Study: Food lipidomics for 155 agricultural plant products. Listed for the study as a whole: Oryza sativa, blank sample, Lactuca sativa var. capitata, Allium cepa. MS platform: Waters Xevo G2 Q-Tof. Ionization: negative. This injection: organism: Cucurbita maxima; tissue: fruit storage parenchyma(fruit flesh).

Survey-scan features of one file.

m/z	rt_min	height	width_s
158.979	2.92	5.5e2	1
756.476	2.92	4.0e2	2
770.499	2.92	3.5e2	5
136.049	2.92	2.6e2	1
693.451	2.93	3.0e2	2
832.497	2.93	6.8e2	3
1165.652	2.93	6.4e2	6
946.579	2.93	3.9e2	3
1002.598	2.93	3.4e2	3
1215.621	2.93	3.2e2	2
1162.645	2.94	7.1e2	2
842.496	2.94	4.8e2	2
1170.611	2.94	4.0e2	1
773.499	2.94	2.9e2	2
195.810	2.94	5.9e2	2
872.528	2.94	4.0e2	2
803.480	2.94	3.2e2	3
1180.651	2.94	7.6e2	4
868.499	2.94	6.0e2	3
671.475	2.94	5.9e2	2
830.509	2.94	4.8e2	5
826.492	2.95	7.4e2	5
1153.620	2.95	7.3e2	7
908.531	2.95	3.0e2	3
869.520	2.95	7.5e2	2
827.502	2.95	6.7e2	3
806.517	2.95	5.3e2	3
771.494	2.96	3.1e2	4
787.496	2.96	4.5e2	2
951.554	2.96	4.4e2	1
1135.670	2.96	3.2e2	3
903.506	2.97	3.5e2	1
199.808	2.97	3.3e2	2
1116.636	2.97	3.3e2	4
790.512	2.97	2.9e2	2
1155.621	2.97	4.5e2	2
868.520	2.97	4.3e2	2
1215.623	2.97	3.7e2	2
871.527	2.97	3.1e2	3
839.516	2.97	2.5e2	2
435.315	2.97	4.2e2	2
830.538	2.97	3.9e2	2
221.837	2.97	2.9e2	2
887.488	2.97	2.5e2	3
858.526	2.98	7.4e2	4
876.522	2.98	7.3e2	5
827.509	2.98	4.9e2	2
828.484	2.98	4.3e2	2
1156.640	2.98	3.0e2	3
693.445	2.98	4.1e2	3
1115.636	2.98	3.4e2	2
1137.634	2.98	2.9e2	2
998.559	2.99	3.6e2	2
670.451	2.99	3.3e2	3
784.508	3.00	5.2e2	2
768.478	3.00	5.8e2	2
160.843	3.00	3.9e2	3
1156.616	3.00	2.6e2	2
753.491	3.00	6.0e2	5
671.455	3.00	5.1e2	2
162.841	3.00	3.8e2	1
908.555	3.00	2.6e2	4
860.560	3.01	5.8e2	2
846.515	3.01	5.3e2	5
805.510	3.01	2.7e2	2
874.549	3.01	2.6e2	2
255.823	3.01	2.3e2	2
809.537	3.02	3.8e2	3
221.846	3.02	3.6e2	2
123.057	3.02	2.8e2	5
837.543	3.02	2.6e2	2
875.464	3.02	2.5e2	4
923.344	3.02	2.3e2	3
977.595	3.03	6.3e2	3
671.468	3.03	5.9e2	4
1010.569	3.03	3.2e2	2
892.541	3.03	2.9e2	2
838.520	3.03	6.8e2	6
857.544	3.03	6.7e2	3
1071.599	3.03	4.7e2	2
932.545	3.03	4.6e2	3
106.041	3.03	3.8e2	2
1045.593	3.03	3.5e2	4
1040.600	3.03	2.4e2	3
907.530	3.04	6.1e2	4
906.530	3.04	5.4e2	2
1034.574	3.04	5.9e2	1
845.516	3.04	5.5e2	9
990.567	3.04	3.2e2	5
1043.534	3.04	3.0e2	2
968.561	3.04	2.7e2	3
1060.598	3.04	2.4e2	3
1009.580	3.05	7.5e2	4
839.540	3.05	3.9e2	3
693.450	3.05	3.2e2	4
764.514	3.05	4.9e2	2
1029.589	3.05	3.4e2	3
1051.533	3.05	3.1e2	2
146.881	3.05	2.9e2	2
107.023	3.05	2.6e2	2
